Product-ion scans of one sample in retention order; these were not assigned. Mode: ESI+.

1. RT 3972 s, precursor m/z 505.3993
strong (>30%): 487.502
medium (5-30%): 109.097 123.095 136.995 193.099 309.333 323.361 351.434 421.507 445.400 469.540 488.403 495.993 496.991

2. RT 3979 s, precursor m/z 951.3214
strong (>30%): 184.073 221.084 223.064 225.043 251.095
medium (5-30%): 149.045 207.032 224.063 226.043 239.095 252.095 253.091 281.050 299.062

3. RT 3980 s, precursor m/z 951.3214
strong (>30%): 207.011 251.091 891.865 892.988 894.210 934.214 935.029
medium (5-30%): 225.092 252.164 253.101 371.241 863.820 875.756 905.790

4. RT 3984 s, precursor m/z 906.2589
strong (>30%): 149.045 221.084 225.043 281.051 299.062 341.018 355.070 359.029 429.089
medium (5-30%): 239.095 266.999 285.010 400.985 415.037

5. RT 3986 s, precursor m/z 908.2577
strong (>30%): 149.045 221.084 225.043 281.051 285.010 299.061 341.017 343.015 355.070 356.070 357.067 359.028 360.028 361.026

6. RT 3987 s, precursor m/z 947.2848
strong (>30%): 184.073
medium (5-30%): 125.000 146.982 185.076 306.008
weak (<5%): 228.075 450.851 453.043 625.633 713.298 796.563 878.170 891.650 933.562

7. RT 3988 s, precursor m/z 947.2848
strong (>30%): 815.845 861.836 862.854 886.694 887.811 888.738 928.978 929.932
medium (5-30%): 520.725 810.891 816.841 835.845 903.522 930.742

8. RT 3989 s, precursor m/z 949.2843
strong (>30%): 864.697 888.779 889.721 931.925
medium (5-30%): 649.338 662.858 765.681 817.907 837.758 861.150 863.709 890.813 891.706 930.954

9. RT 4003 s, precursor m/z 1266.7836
strong (>30%): 675.348 692.839 961.560 1015.675 1036.295 1047.723 1110.273 1122.272 1126.190 1156.010 1173.000 1233.101 1249.343 1250.325

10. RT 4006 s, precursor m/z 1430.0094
strong (>30%): 575.683 577.897 604.870 825.808 851.767 852.688 853.706 854.715 1411.623 1412.528
medium (5-30%): 578.641 579.804 920.941 958.018

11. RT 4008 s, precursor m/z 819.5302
strong (>30%): 445.531 463.515
medium (5-30%): 184.022 321.994 634.833 759.613 760.675 802.045 802.729
weak (<5%): 185.106 371.181 678.789 800.168 800.925

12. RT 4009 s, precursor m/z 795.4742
strong (>30%): 183.977 403.451 421.434 735.618 736.649
medium (5-30%): 340.020 612.779 653.732 654.695 738.811 777.862 778.523
weak (<5%): 739.703 776.833

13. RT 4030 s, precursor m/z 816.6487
strong (>30%): 184.029
medium (5-30%): 184.993 676.850 758.742 799.946
weak (<5%): 186.022 632.812 675.708 693.761 757.866 759.812 798.983 800.919

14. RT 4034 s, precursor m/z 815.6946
strong (>30%): 184.008
medium (5-30%): 184.982 797.811
weak (<5%): 186.008 674.841 755.788 759.676 796.897

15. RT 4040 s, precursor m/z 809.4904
strong (>30%): 340.073 750.729
medium (5-30%): 184.052 434.753 626.730 749.649 791.983 792.604
weak (<5%): 319.357 321.336 625.690 668.912 711.804 790.930

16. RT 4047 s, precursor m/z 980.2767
strong (>30%): 149.045 221.084 225.043 239.095 281.051 285.010 299.062 341.017 355.070 359.028 415.037
medium (5-30%): 344.977 400.985 429.089

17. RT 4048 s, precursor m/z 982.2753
strong (>30%): 149.045 221.084 225.043 239.095 281.051 285.010 299.062 341.017 355.070 356.070 357.068 359.028 415.036
medium (5-30%): 282.052

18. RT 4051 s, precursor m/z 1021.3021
strong (>30%): 390.100 497.747 524.683 525.777 961.742 962.859
medium (5-30%): 331.086 655.569 835.884 837.845 839.827 961.091 1003.113 1003.979

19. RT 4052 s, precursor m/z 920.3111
strong (>30%): 184.074 221.085 225.043
medium (5-30%): 125.000 149.045 167.055 185.077 207.033 239.095 281.051 299.062
weak (<5%): 147.066 285.009 355.070

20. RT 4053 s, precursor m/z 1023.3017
strong (>30%): 839.730 963.667 964.863 1005.145 1006.069
medium (5-30%): 415.461 497.691 525.760 526.716 836.982 905.874 920.896 936.834 1001.947

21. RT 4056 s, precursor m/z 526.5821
strong (>30%): 507.829
weak (<5%): 508.872

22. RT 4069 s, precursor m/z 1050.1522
strong (>30%): 524.577 525.580 526.583
weak (<5%): 268.300 269.304 296.331 297.335 507.570

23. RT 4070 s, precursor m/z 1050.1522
strong (>30%): 524.702 525.657 526.631

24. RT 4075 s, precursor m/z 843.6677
strong (>30%): 183.988 825.875
medium (5-30%): 185.022 702.692 784.663
weak (<5%): 186.043 658.729 689.727 783.750 785.860 807.968 824.896 827.075

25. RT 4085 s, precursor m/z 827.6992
strong (>30%): 184.018
medium (5-30%): 809.961
weak (<5%): 184.971 575.546 591.705 686.964 767.844 768.745 769.922 798.055 798.901 809.016 810.810 818.441

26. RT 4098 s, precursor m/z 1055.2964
strong (>30%): 149.045 221.084 225.043 281.051 285.010 299.062 341.018 359.029
medium (5-30%): 239.095 267.000 282.051 301.058 344.977 355.070

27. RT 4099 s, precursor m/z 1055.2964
strong (>30%): 149.045 221.084 225.043 239.095 281.051 285.009 299.062 341.018 355.070 356.070 359.028
medium (5-30%): 282.051 342.018 415.036

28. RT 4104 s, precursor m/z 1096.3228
strong (>30%): 1035.935 1078.104 1079.150
medium (5-30%): 389.325 490.283 533.548 825.683 838.985 995.933 1034.195 1035.136 1037.302 1039.318 1064.190

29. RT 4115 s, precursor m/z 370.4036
strong (>30%): 352.436
weak (<5%): 147.148 189.180 190.157 220.271 234.248 244.304 274.322 288.268 300.221 310.359 311.286 334.410 355.251

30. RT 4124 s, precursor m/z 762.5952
strong (>30%): 183.997
medium (5-30%): 184.988 577.613 744.798
weak (<5%): 186.066 510.433 524.562 526.635 621.623 638.756 702.418 704.747 743.947 745.762

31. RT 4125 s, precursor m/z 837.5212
strong (>30%): 654.616 778.608
medium (5-30%): 146.982 340.005
weak (<5%): 95.085 97.101 109.101 111.117 123.117 184.074 614.623 632.635 653.598

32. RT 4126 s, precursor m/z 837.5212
strong (>30%): 778.720
medium (5-30%): 445.512 463.506 777.941
weak (<5%): 340.047 654.674 779.366 820.565

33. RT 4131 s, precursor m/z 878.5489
strong (>30%): 640.399 737.770 818.621 819.699 835.714 837.724 838.829 860.793
medium (5-30%): 493.454 639.506 695.719 796.679 820.735 859.989

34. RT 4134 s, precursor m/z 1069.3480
strong (>30%): 149.045 221.084 225.043 239.095 281.051 299.061
medium (5-30%): 147.065 207.032 222.085 223.081 226.043 227.039 295.103 355.070

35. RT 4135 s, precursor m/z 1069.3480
strong (>30%): 149.045 221.084 225.043 239.095 281.051 299.062
medium (5-30%): 207.032 222.084 226.043 240.095 282.051 295.103 300.061 355.071

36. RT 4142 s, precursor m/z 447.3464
strong (>30%): 141.071 289.098 307.205
medium (5-30%): 85.058 99.033 148.944
weak (<5%): 83.068 167.027 286.993 429.432 430.667 431.314

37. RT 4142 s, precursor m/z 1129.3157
strong (>30%): 149.045 221.084 225.043 239.095 281.051 285.010 299.062 341.017 342.017 355.070 356.071 359.028 360.028 415.036

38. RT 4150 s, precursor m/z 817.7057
strong (>30%): 184.017
medium (5-30%): 185.008 186.012 799.857
weak (<5%): 758.659 799.093

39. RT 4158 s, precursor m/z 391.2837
strong (>30%): 148.983 279.136
medium (5-30%): 71.068 113.032 166.971 261.051
weak (<5%): 373.384

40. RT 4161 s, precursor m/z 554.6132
strong (>30%): 296.332 297.335 554.615
medium (5-30%): 298.338 301.330 535.602 536.605
weak (<5%): 300.326 552.626

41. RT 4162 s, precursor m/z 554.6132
strong (>30%): 297.589 535.940
medium (5-30%): 296.623

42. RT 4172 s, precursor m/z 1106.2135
strong (>30%): 552.609 553.612 554.615
medium (5-30%): 296.332 555.616
weak (<5%): 297.335 534.599 535.602 536.605

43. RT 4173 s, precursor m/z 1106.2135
strong (>30%): 552.976 553.643
medium (5-30%): 554.404
weak (<5%): 534.938 535.987

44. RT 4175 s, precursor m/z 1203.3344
strong (>30%): 280.999 341.118 355.117 429.167 430.164 431.085 503.185
medium (5-30%): 325.071 342.010 356.223 357.115 504.232 505.113 1187.272

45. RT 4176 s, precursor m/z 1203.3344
strong (>30%): 281.014 341.017 355.055 429.075 430.107 503.113
medium (5-30%): 281.989 324.923 342.052 356.110 359.099 504.122 651.886 1186.264

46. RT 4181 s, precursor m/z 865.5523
strong (>30%): 473.561 491.530 805.729
medium (5-30%): 339.990 804.787 806.799 807.650 847.950 848.679
weak (<5%): 184.056 552.761 681.733 682.762 846.886

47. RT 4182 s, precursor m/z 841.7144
strong (>30%): 184.009 823.853
medium (5-30%): 781.807 782.755 783.790
weak (<5%): 756.722 780.881 794.894 823.032 824.981 832.461

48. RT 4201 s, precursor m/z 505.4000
strong (>30%): 487.473
medium (5-30%): 281.233 343.150 417.139 445.384 446.238 447.388 488.439 496.856
weak (<5%): 237.255 251.163 304.340 405.499 489.969

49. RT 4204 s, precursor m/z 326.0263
strong (>30%): 266.110 267.139 308.302
medium (5-30%): 132.094 193.219 265.163 268.203 280.159 290.228 307.290 309.355
weak (<5%): 126.913 252.209 270.255

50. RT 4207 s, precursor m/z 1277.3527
strong (>30%): 281.057 341.066 355.080 356.105 429.132 430.151 503.256
medium (5-30%): 325.072 357.124 431.246 504.199 505.199 1260.402 1261.352

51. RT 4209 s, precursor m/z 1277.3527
strong (>30%): 281.082 341.076 355.061 356.204 429.091 430.094 503.168 504.281
medium (5-30%): 282.092 325.046 359.171 415.165 1259.289 1260.450

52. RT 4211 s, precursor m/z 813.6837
strong (>30%): 183.979
medium (5-30%): 557.640 559.562 571.544 753.680 754.714 795.717
weak (<5%): 531.420 543.541 545.455 558.604 585.606 752.790 755.718

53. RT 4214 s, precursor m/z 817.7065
strong (>30%): 183.968
medium (5-30%): 184.997 185.983 799.838
weak (<5%): 799.222 800.845

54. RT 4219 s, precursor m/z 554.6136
strong (>30%): 296.332 297.335 554.615
medium (5-30%): 298.339 535.602 536.605
weak (<5%): 300.327 301.330

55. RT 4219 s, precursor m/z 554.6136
strong (>30%): 297.615 535.968
medium (5-30%): 296.622

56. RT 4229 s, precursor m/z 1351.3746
strong (>30%): 149.045 221.084 225.043 281.051 285.010 299.061 341.017 355.070 359.028
medium (5-30%): 222.085 239.095 266.998 282.051 344.974

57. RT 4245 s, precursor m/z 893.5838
strong (>30%): 501.683 519.753
medium (5-30%): 184.080 340.159 501.052 519.096 524.774 552.718 636.639 808.824 835.913 875.093 876.057 876.747

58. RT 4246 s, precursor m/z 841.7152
strong (>30%): 183.996 823.844
medium (5-30%): 782.755
weak (<5%): 559.667 571.514 585.711 599.661 613.656 756.714 764.726 781.726 783.790 822.951 824.800

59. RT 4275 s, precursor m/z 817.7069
strong (>30%): 184.020
medium (5-30%): 184.994 186.010 799.765
weak (<5%): 581.780 800.838

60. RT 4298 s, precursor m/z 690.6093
strong (>30%): 312.329 340.405
medium (5-30%): 368.405 369.442 370.403 371.451 549.633 672.851 673.753
weak (<5%): 354.388 630.560 644.719 655.190 660.879

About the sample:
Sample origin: Homo sapiens
Mass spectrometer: LTQ Orbitrap Velos
This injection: time: 36 h; method: lipidomics LC-MS/MS, positive mode, HSS T3, LTQ Orbitrap Velos; treatment: mock infection (no virus); material: primary lung fibroblasts
Study: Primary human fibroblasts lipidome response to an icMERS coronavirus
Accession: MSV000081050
